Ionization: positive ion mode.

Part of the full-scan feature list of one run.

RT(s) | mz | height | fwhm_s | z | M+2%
1005 | 657.589 | 1.9e1 | 5 | - | -
1005 | 642.591 | 1.7e1 | 4 | - | -
1005 | 770.730 | 9.1e0 | 4 | - | -
1006 | 146.982 | 4.0e1 | 14 | - | -
1006 | 149.026 | 3.1e1 | 9 | - | -
1006 | 562.537 | 2.3e1 | 4 | - | -
1006 | 550.524 | 2.2e1 | 3 | - | -
1006 | 605.572 | 2.2e1 | 7 | - | -
1006 | 600.556 | 1.7e1 | 6 | - | -
1006 | 142.105 | 1.0e1 | 3 | - | -
1007 | 355.291 | 1.4e1 | 5 | - | -
1007 | 541.126 | 1.1e1 | 4 | - | -
1007 | 265.963 | 1.0e1 | 8 | - | -
1007 | 482.417 | 1.0e1 | 4 | - | -
1007 | 217.104 | 2.5e1 | 4 | - | -
1007 | 591.570 | 1.6e1 | 5 | - | -
1007 | 102.091 | 1.5e1 | 4 | - | -
1007 | 703.580 | 1.4e1 | 5 | - | -
1007 | 557.485 | 1.0e1 | 4 | - | -
1007 | 498.519 | 1.0e1 | 5 | - | -
1008 | 552.553 | 2.9e1 | 8 | - | -
1008 | 631.595 | 2.5e1 | 3 | - | -
1008 | 676.660 | 2.4e1 | 5 | - | -
1008 | 647.614 | 2.3e1 | 4 | - | -
1008 | 567.562 | 2.2e1 | 14 | - | -
1008 | 524.520 | 2.1e1 | 6 | - | -
1008 | 603.559 | 2.1e1 | 3 | - | -
1008 | 645.618 | 1.8e1 | 7 | - | -
1008 | 572.522 | 1.6e1 | 4 | - | -
1008 | 331.212 | 1.5e1 | 5 | - | -
1008 | 171.155 | 8.3e0 | 6 | - | -
1008 | 538.538 | 2.8e1 | 3 | - | -
1008 | 616.569 | 2.7e1 | 4 | - | -
1008 | 250.184 | 1.9e1 | 4 | - | -
1008 | 112.089 | 1.5e1 | 7 | - | -
1008 | 407.329 | 1.0e1 | 5 | - | -
1009 | 594.595 | 3.6e1 | 8 | - | -
1009 | 567.570 | 2.0e1 | 3 | - | -
1009 | 555.560 | 8.8e0 | 3 | - | -
1009 | 618.603 | 3.1e1 | 13 | - | -
1009 | 644.602 | 2.2e1 | 4 | - | -
1009 | 399.306 | 1.6e1 | 6 | - | -
1009 | 696.628 | 1.2e1 | 3 | - | -
1010 | 592.588 | 4.1e1 | 5 | - | -
1010 | 273.169 | 2.8e1 | 3 | - | -
1010 | 554.564 | 2.5e1 | 4 | - | -
1010 | 619.596 | 2.2e1 | 6 | - | -
1010 | 642.607 | 1.9e1 | 5 | - | -
1010 | 649.639 | 1.7e1 | 6 | - | -
1010 | 522.496 | 1.6e1 | 4 | - | -
1010 | 575.526 | 1.6e1 | 3 | - | -
1010 | 716.685 | 1.3e1 | 2 | - | -
1010 | 560.518 | 2.2e1 | 10 | - | -
1010 | 658.633 | 2.1e1 | 7 | - | -
1010 | 574.524 | 2.0e1 | 4 | - | -
1010 | 561.517 | 1.9e1 | 7 | - | -
1010 | 695.660 | 1.7e1 | 4 | - | -
1010 | 598.527 | 1.4e1 | 4 | - | -
1011 | 102.130 | 5.0e1 | 17 | - | -
1011 | 580.580 | 4.2e1 | 12 | - | -
1011 | 578.562 | 3.0e1 | 3 | - | -
1011 | 635.607 | 2.8e1 | 4 | - | -
1011 | 576.550 | 2.7e1 | 6 | - | -
1011 | 563.538 | 2.2e1 | 5 | - | -
1011 | 692.720 | 2.1e1 | 3 | - | -
1011 | 727.686 | 8.4e0 | 3 | - | -
1011 | 754.686 | 7.1e0 | 4 | - | -
1011 | 549.504 | 1.9e1 | 5 | - | -
1012 | 582.596 | 3.4e1 | 14 | - | -
1012 | 590.559 | 2.8e1 | 5 | - | -
1012 | 589.548 | 2.2e1 | 4 | - | -
1012 | 595.590 | 2.6e1 | 4 | - | -
1012 | 506.462 | 1.3e1 | 3 | - | -
1012 | 279.165 | 1.0e1 | 3 | - | -
1013 | 550.538 | 2.5e1 | 9 | - | -
1013 | 524.522 | 2.0e1 | 7 | - | -
1013 | 129.992 | 1.6e1 | 8 | - | -
1013 | 157.080 | 8.4e0 | 3 | - | -
1013 | 647.628 | 2.2e1 | 8 | - | -
1013 | 573.510 | 1.6e1 | 4 | - | -
1014 | 578.569 | 3.7e1 | 8 | - | -
1014 | 562.536 | 3.3e1 | 5 | - | -
1014 | 624.639 | 3.0e1 | 7 | - | -
1014 | 676.660 | 2.5e1 | 3 | - | -
1014 | 661.656 | 2.1e1 | 6 | - | -
1014 | 641.587 | 1.4e1 | 4 | - | -
1014 | 545.472 | 1.3e1 | 9 | - | -
1014 | 170.096 | 9.1e0 | 4 | - | -
1014 | 124.088 | 9.1e0 | 5 | - | -
1014 | 588.553 | 2.4e1 | 7 | - | -
1014 | 562.528 | 2.1e1 | 7 | - | -
1014 | 645.607 | 1.9e1 | 6 | - | -
1014 | 112.088 | 1.2e1 | 11 | - | -
1015 | 720.755 | 1.3e1 | 3 | - | -
1015 | 158.974 | 1.2e1 | 3 | - | -
1015 | 665.690 | 1.1e1 | 5 | - | -
1015 | 503.432 | 8.1e0 | 4 | - | -
1015 | 590.576 | 3.4e1 | 5 | - | -
1015 | 566.571 | 3.4e1 | 9 | - | -
1015 | 591.574 | 2.3e1 | 6 | - | -
1015 | 548.512 | 2.2e1 | 5 | - | -
1015 | 525.511 | 1.2e1 | 4 | - | -
1016 | 596.607 | 2.6e1 | 4 | - | -
1016 | 544.492 | 1.5e1 | 7 | - | -
1016 | 508.477 | 1.5e1 | 10 | - | -
1016 | 530.462 | 9.1e0 | 2 | - | -
1016 | 633.611 | 2.2e1 | 4 | - | -
1016 | 619.583 | 2.2e1 | 5 | - | -
1016 | 674.685 | 2.1e1 | 6 | - | -
1016 | 554.571 | 2.1e1 | 4 | - | -
1017 | 632.606 | 3.1e1 | 4 | - | -
1017 | 103.956 | 1.4e1 | 5 | - | -
1018 | 282.280 | 4.1e1 | 5 | - | -
1018 | 671.645 | 1.1e1 | 4 | - | -
1018 | 732.738 | 7.1e0 | 4 | - | -
1019 | 254.249 | 5.3e1 | 3 | - | -
1019 | 240.240 | 4.8e1 | 4 | - | -
1019 | 268.268 | 4.1e1 | 4 | - | -
1019 | 212.199 | 3.2e1 | 4 | - | -
1019 | 221.175 | 2.6e1 | 4 | - | -
1019 | 268.274 | 4.2e1 | 4 | - | -
1019 | 431.331 | 3.6e1 | 4 | - | -
1019 | 336.325 | 2.7e1 | 4 | - | -
1019 | 424.309 | 1.8e1 | 3 | - | -
1019 | 486.263 | 1.1e1 | 5 | - | -
1019 | 350.316 | 9.1e0 | 3 | - | -
1020 | 267.186 | 3.7e1 | 4 | - | -
1020 | 384.357 | 2.9e1 | 3 | - | -
1020 | 173.134 | 2.1e1 | 7 | - | -
1020 | 103.960 | 1.9e1 | 12 | - | -
1020 | 662.667 | 1.5e1 | 3 | - | -
1020 | 331.216 | 9.0e0 | 5 | - | -
1020 | 211.171 | 4.5e1 | 4 | - | -
1021 | 175.152 | 3.9e1 | 5 | - | -
1021 | 536.511 | 1.8e1 | 8 | - | -
1021 | 492.456 | 7.1e0 | 7 | - | -
1022 | 566.560 | 3.4e1 | 2 | - | -
1022 | 645.610 | 2.1e1 | 2 | - | -
1022 | 548.539 | 2.0e1 | 5 | - | -
1022 | 413.272 | 4.8e1 | 3 | - | -
1022 | 579.578 | 2.6e1 | 4 | - | -
1022 | 655.584 | 1.8e1 | 5 | - | -
1022 | 544.476 | 1.0e1 | 5 | - | -
1023 | 630.597 | 3.1e1 | 6 | - | -
1023 | 605.582 | 2.9e1 | 6 | - | -
1023 | 592.582 | 4.7e1 | 6 | - | -
1023 | 391.287 | 3.1e1 | 6 | - | -
1023 | 536.524 | 2.9e1 | 5 | - | -
1023 | 111.020 | 1.4e1 | 15 | - | -
1024 | 538.535 | 2.4e1 | 5 | - | -
1024 | 535.510 | 2.1e1 | 5 | - | -
1024 | 553.546 | 1.9e1 | 7 | - | -
1024 | 696.641 | 1.7e1 | 4 | - | -
1024 | 520.495 | 1.7e1 | 4 | - | -
1024 | 637.520 | 1.3e1 | 5 | - | -
1024 | 147.936 | 1.0e1 | 6 | - | -
1024 | 618.595 | 4.9e1 | 4 | - | -
1024 | 666.694 | 2.9e1 | 3 | - | -
1024 | 560.522 | 2.6e1 | 4 | - | -
1024 | 603.562 | 2.5e1 | 3 | - | -
1024 | 510.508 | 2.5e1 | 11 | - | -
1024 | 680.688 | 2.3e1 | 4 | - | -
1025 | 580.589 | 4.7e1 | 5 | - | -
1025 | 608.614 | 4.3e1 | 7 | - | -
1025 | 538.525 | 3.5e1 | 4 | - | -
1025 | 619.602 | 3.5e1 | 6 | - | -
1025 | 658.609 | 3.2e1 | 2 | - | -
1025 | 399.319 | 2.8e1 | 4 | - | -
1025 | 615.543 | 2.6e1 | 6 | - | -
1025 | 524.528 | 2.6e1 | 7 | - | -
1025 | 690.676 | 2.3e1 | 3 | - | -
1025 | 680.504 | 2.2e1 | 5 | - | -
1025 | 102.092 | 2.1e1 | 5 | - | -
1025 | 105.954 | 1.0e1 | 8 | - | -
1025 | 593.574 | 4.1e1 | 9 | - | -
1025 | 146.980 | 3.2e1 | 7 | - | -
1025 | 526.542 | 2.3e1 | 5 | - | -
1026 | 399.321 | 3.5e1 | 6 | - | -
1026 | 522.509 | 2.5e1 | 8 | - | -
1026 | 643.586 | 2.5e1 | 6 | - | -
1026 | 420.319 | 1.2e1 | 3 | - | -
1026 | 682.586 | 1.1e1 | 5 | - | -
1026 | 273.175 | 4.0e1 | 5 | - | -
1026 | 648.649 | 3.8e1 | 7 | - | -
1026 | 548.510 | 2.7e1 | 5 | - | -
1026 | 747.541 | 2.2e1 | 7 | - | -
1026 | 700.673 | 2.0e1 | 3 | - | -
1026 | 598.634 | 1.9e1 | 6 | - | -
1026 | 753.532 | 1.3e1 | 4 | - | -
1026 | 147.933 | 1.2e1 | 4 | - | -
1027 | 552.561 | 4.5e1 | 7 | - | -
1027 | 580.574 | 4.3e1 | 3 | - | -
1027 | 622.637 | 4.3e1 | 9 | - | -
1027 | 550.537 | 3.7e1 | 2 | - | -
1027 | 498.516 | 1.5e1 | 3 | - | -
1027 | 620.615 | 5.3e1 | 11 | - | -
1027 | 566.561 | 5.0e1 | 4 | - | -
1027 | 636.640 | 3.7e1 | 4 | - | -
1027 | 534.507 | 2.4e1 | 5 | - | -
1027 | 452.422 | 1.6e1 | 5 | - | -
1027 | 545.479 | 1.5e1 | 6 | - | -
1027 | 711.683 | 1.1e1 | 5 | - | -
1028 | 604.575 | 4.4e1 | 7 | - | -
1028 | 658.618 | 4.1e1 | 5 | - | -
1028 | 605.570 | 3.7e1 | 8 | - | -
1028 | 616.577 | 3.4e1 | 3 | - | -
1028 | 399.313 | 3.1e1 | 7 | - | -
1028 | 574.530 | 2.3e1 | 4 | - | -
1028 | 684.642 | 1.9e1 | 8 | - | -
1028 | 655.572 | 1.6e1 | 4 | - | -
1028 | 680.475 | 1.3e1 | 4 | - | -
1028 | 594.603 | 4.8e1 | 12 | - | -
1028 | 579.570 | 3.3e1 | 6 | - | -
1028 | 684.214 | 2.7e1 | 8 | - | -
1028 | 508.496 | 2.1e1 | 5 | - | -
1028 | 586.525 | 1.9e1 | 4 | - | -
1028 | 517.451 | 1.3e1 | 5 | - | -
1028 | 500.531 | 7.5e0 | 4 | - | -
1029 | 607.597 | 4.3e1 | 25 | - | -
1029 | 661.635 | 2.9e1 | 9 | - | -
1029 | 678.682 | 2.9e1 | 9 | - | -
1029 | 551.527 | 2.0e1 | 6 | - | -
1029 | 158.966 | 1.7e1 | 7 | - | -
1029 | 488.389 | 1.3e1 | 3 | - | -
1029 | 378.337 | 1.0e1 | 5 | - | -
1029 | 606.595 | 5.1e1 | 4 | - | -
1029 | 596.608 | 4.3e1 | 8 | - | -
1029 | 638.651 | 4.1e1 | 4 | - | -
1029 | 664.666 | 4.0e1 | 3 | - | -
1029 | 618.603 | 4.0e1 | 3 | - | -
1029 | 602.558 | 3.2e1 | 4 | - | -
1029 | 676.674 | 3.1e1 | 4 | - | -
1029 | 615.555 | 3.0e1 | 4 | - | -
1029 | 589.544 | 2.8e1 | 6 | - | -
1029 | 531.374 | 2.2e1 | 3 | - | -
1029 | 698.230 | 1.9e1 | 6 | - | -
1029 | 736.747 | 1.6e1 | 4 | - | -
1029 | 740.680 | 1.2e1 | 9 | - | -
1029 | 715.677 | 9.3e0 | 4 | - | -
1030 | 413.274 | 3.9e1 | 13 | - | -
1030 | 635.626 | 3.9e1 | 10 | - | -
1030 | 565.547 | 2.9e1 | 8 | - | -
1030 | 548.518 | 2.6e1 | 3 | - | -
1030 | 523.485 | 2.5e1 | 4 | - | -
1030 | 585.505 | 2.0e1 | 7 | - | -
1030 | 124.088 | 1.7e1 | 7 | - | -
1030 | 568.589 | 4.3e1 | 8 | - | -
1030 | 567.573 | 3.1e1 | 8 | - | -
1030 | 579.577 | 2.9e1 | 7 | - | -
1030 | 505.443 | 1.1e1 | 4 | - | -
1031 | 595.607 | 3.7e1 | 4 | - | -
1031 | 524.514 | 3.2e1 | 6 | - | -
1031 | 556.589 | 1.4e1 | 5 | - | -
1031 | 634.635 | 4.8e1 | 6 | - | -
1031 | 662.654 | 4.8e1 | 6 | - | -
1031 | 182.194 | 3.8e1 | 6 | - | -
1031 | 637.628 | 3.8e1 | 3 | - | -
1031 | 652.655 | 3.6e1 | 4 | - | -
1031 | 586.543 | 3.6e1 | 5 | - | -
1031 | 644.617 | 3.1e1 | 8 | - | -
1031 | 633.608 | 3.1e1 | 3 | - | -
1031 | 419.316 | 3.0e1 | 15 | - | -
1031 | 685.198 | 1.4e1 | 4 | - | -
1031 | 406.326 | 1.3e1 | 6 | - | -
1032 | 599.546 | 2.4e1 | 4 | - | -
1032 | 526.423 | 1.7e1 | 6 | - | -
1032 | 582.600 | 4.4e1 | 6 | - | -
1032 | 617.581 | 3.0e1 | 10 | - | -
1032 | 657.616 | 2.6e1 | 6 | - | -
1032 | 663.469 | 2.0e1 | 6 | - | -
1032 | 393.303 | 1.4e1 | 4 | - | -
1033 | 273.174 | 3.8e1 | 3 | - | -
1033 | 635.620 | 3.6e1 | 6 | - | -
1033 | 671.629 | 2.6e1 | 5 | - | -
1033 | 641.585 | 2.4e1 | 4 | - | -
1033 | 713.625 | 1.6e1 | 5 | - | -
1033 | 112.089 | 1.1e1 | 3 | - | -
1034 | 634.624 | 5.4e1 | 13 | - | -
1034 | 605.587 | 4.3e1 | 5 | - | -
1034 | 660.629 | 3.9e1 | 10 | - | -
1034 | 443.334 | 3.9e1 | 6 | - | -
1034 | 487.360 | 3.1e1 | 7 | - | -
1034 | 665.674 | 2.7e1 | 3 | - | -
1034 | 692.699 | 2.7e1 | 8 | - | -
1034 | 520.505 | 2.0e1 | 6 | - | -
1034 | 429.319 | 1.4e1 | 3 | - | -
1034 | 571.601 | 8.1e0 | 5 | - | -
1034 | 632.606 | 4.7e1 | 3 | - | -
1034 | 582.587 | 4.7e1 | 4 | - | -
1034 | 526.538 | 3.3e1 | 8 | - | -
1034 | 584.494 | 1.6e1 | 6 | - | -
1034 | 136.029 | 1.5e1 | 5 | - | -
1034 | 509.472 | 1.5e1 | 3 | - | -
1035 | 600.551 | 2.3e1 | 8 | - | -
1035 | 518.457 | 1.8e1 | 5 | - | -
1035 | 619.445 | 1.6e1 | 2 | - | -
1035 | 576.550 | 4.5e1 | 5 | - | -
1035 | 621.607 | 4.0e1 | 5 | - | -
1035 | 562.538 | 3.9e1 | 12 | - | -
1035 | 590.566 | 3.8e1 | 4 | - | -
1035 | 678.680 | 3.5e1 | 5 | - | -
1035 | 638.663 | 3.3e1 | 6 | - | -
1035 | 525.522 | 2.1e1 | 8 | - | -
1035 | 400.313 | 1.2e1 | 4 | - | -
1035 | 754.716 | 9.1e0 | 2 | - | -
1036 | 355.285 | 3.6e1 | 4 | - | -
1036 | 629.576 | 3.1e1 | 4 | - | -
1036 | 601.549 | 2.7e1 | 5 | - | -
1036 | 523.500 | 2.6e1 | 4 | - | -
1036 | 597.628 | 2.5e1 | 7 | - | -
1036 | 129.993 | 1.8e1 | 15 | - | -
1036 | 728.700 | 1.4e1 | 4 | - | -
1036 | 229.145 | 1.4e1 | 10 | - | -
1036 | 604.579 | 4.3e1 | 12 | - | -
1036 | 680.673 | 3.1e1 | 3 | - | -
1036 | 637.631 | 2.3e1 | 3 | - | -
1036 | 406.334 | 2.2e1 | 5 | - | -
1036 | 754.716 | 9.1e0 | 2 | - | -
1037 | 550.538 | 3.9e1 | 3 | - | -
1037 | 273.172 | 3.9e1 | 9 | - | -
1037 | 146.985 | 3.7e1 | 21 | - | -
1037 | 573.505 | 2.5e1 | 10 | - | -
1037 | 575.542 | 2.3e1 | 3 | - | -
1037 | 546.509 | 1.8e1 | 3 | - | -
1037 | 610.620 | 4.8e1 | 6 | - | -
1037 | 591.564 | 3.4e1 | 5 | - | -
1037 | 595.602 | 3.2e1 | 3 | - | -
1037 | 524.513 | 2.9e1 | 5 | - | -
1037 | 549.524 | 2.9e1 | 6 | - | -
1037 | 643.599 | 2.4e1 | 4 | - | -
1037 | 586.528 | 2.3e1 | 4 | - | -
1037 | 102.092 | 1.6e1 | 7 | - | -
1038 | 690.672 | 4.3e1 | 5 | - | -
1038 | 661.638 | 2.9e1 | 5 | - | -
1038 | 551.543 | 2.3e1 | 7 | - | -
1038 | 611.640 | 2.3e1 | 8 | - | -
1038 | 592.589 | 4.8e1 | 15 | - | -
1038 | 553.547 | 2.6e1 | 5 | - | -
1038 | 217.107 | 2.1e1 | 3 | - | -
1038 | 514.532 | 1.4e1 | 5 | - | -
1039 | 554.560 | 3.9e1 | 12 | - | -
1039 | 568.579 | 3.7e1 | 14 | - | -
1039 | 602.560 | 3.5e1 | 11 | - | -
1039 | 378.347 | 1.6e1 | 4 | - | -
1039 | 582.599 | 4.8e1 | 9 | - | -
1039 | 618.604 | 4.7e1 | 4 | - | -
1039 | 633.602 | 3.5e1 | 5 | - | -
1039 | 674.659 | 2.8e1 | 3 | - | -
1039 | 657.607 | 2.7e1 | 7 | - | -
1039 | 487.370 | 2.6e1 | 11 | - | -
1039 | 589.545 | 2.6e1 | 4 | - | -
1039 | 265.966 | 2.2e1 | 5 | - | -
1039 | 523.487 | 1.8e1 | 5 | - | -
1039 | 215.118 | 1.8e1 | 5 | - | -
1039 | 570.602 | 1.5e1 | 6 | - | -
1039 | 444.339 | 1.1e1 | 4 | - | -
1040 | 626.574 | 2.7e1 | 5 | - | -
1040 | 702.673 | 2.2e1 | 6 | - | -
1040 | 526.435 | 1.5e1 | 5 | - | -
1040 | 642.593 | 2.7e1 | 3 | - | -
1040 | 628.598 | 2.5e1 | 5 | - | -
1040 | 525.514 | 2.1e1 | 7 | - | -
1040 | 653.585 | 1.8e1 | 3 | - | -
1040 | 507.469 | 1.4e1 | 3 | - | -
1041 | 618.595 | 4.6e1 | 6 | - | -
1041 | 630.607 | 3.7e1 | 4 | - | -
1041 | 590.575 | 3.7e1 | 7 | - | -
1041 | 443.344 | 3.3e1 | 10 | - | -
1041 | 399.314 | 2.6e1 | 3 | - | -
1041 | 686.640 | 2.6e1 | 5 | - | -
1041 | 226.958 | 2.6e1 | 15 | - | -
1041 | 103.958 | 2.2e1 | 10 | - | -
1041 | 533.484 | 2.0e1 | 4 | - | -
1041 | 419.331 | 1.3e1 | 3 | - | -
1041 | 570.479 | 2.6e1 | 8 | - | -
1041 | 690.692 | 2.5e1 | 3 | - | -
1041 | 519.475 | 2.0e1 | 5 | - | -
1041 | 112.089 | 1.5e1 | 6 | - | -
1041 | 517.447 | 1.0e1 | 6 | - | -
1042 | 578.571 | 4.2e1 | 9 | - | -
1042 | 603.562 | 3.6e1 | 11 | - | -
1042 | 617.583 | 3.5e1 | 3 | - | -
1042 | 574.532 | 2.9e1 | 5 | - | -
1042 | 510.495 | 2.4e1 | 6 | - | -
1042 | 546.500 | 2.1e1 | 4 | - | -
1042 | 599.544 | 1.9e1 | 8 | - | -
1042 | 640.682 | 1.4e1 | 4 | - | -
1042 | 511.514 | 1.3e1 | 3 | - | -
1042 | 105.958 | 9.1e0 | 6 | - | -
1042 | 273.174 | 3.5e1 | 5 | - | -
1042 | 666.678 | 3.2e1 | 6 | - | -
1042 | 549.515 | 2.7e1 | 4 | - | -
1042 | 111.021 | 1.2e1 | 10 | - | -
1043 | 605.571 | 3.4e1 | 12 | - | -
1043 | 556.576 | 2.6e1 | 4 | - | -
1043 | 527.543 | 1.1e1 | 4 | - | -
1043 | 596.603 | 4.9e1 | 4 | - | -
1043 | 413.282 | 3.5e1 | 3 | - | -
1043 | 103.960 | 2.0e1 | 8 | - | -
1043 | 500.534 | 1.0e1 | 6 | - | -
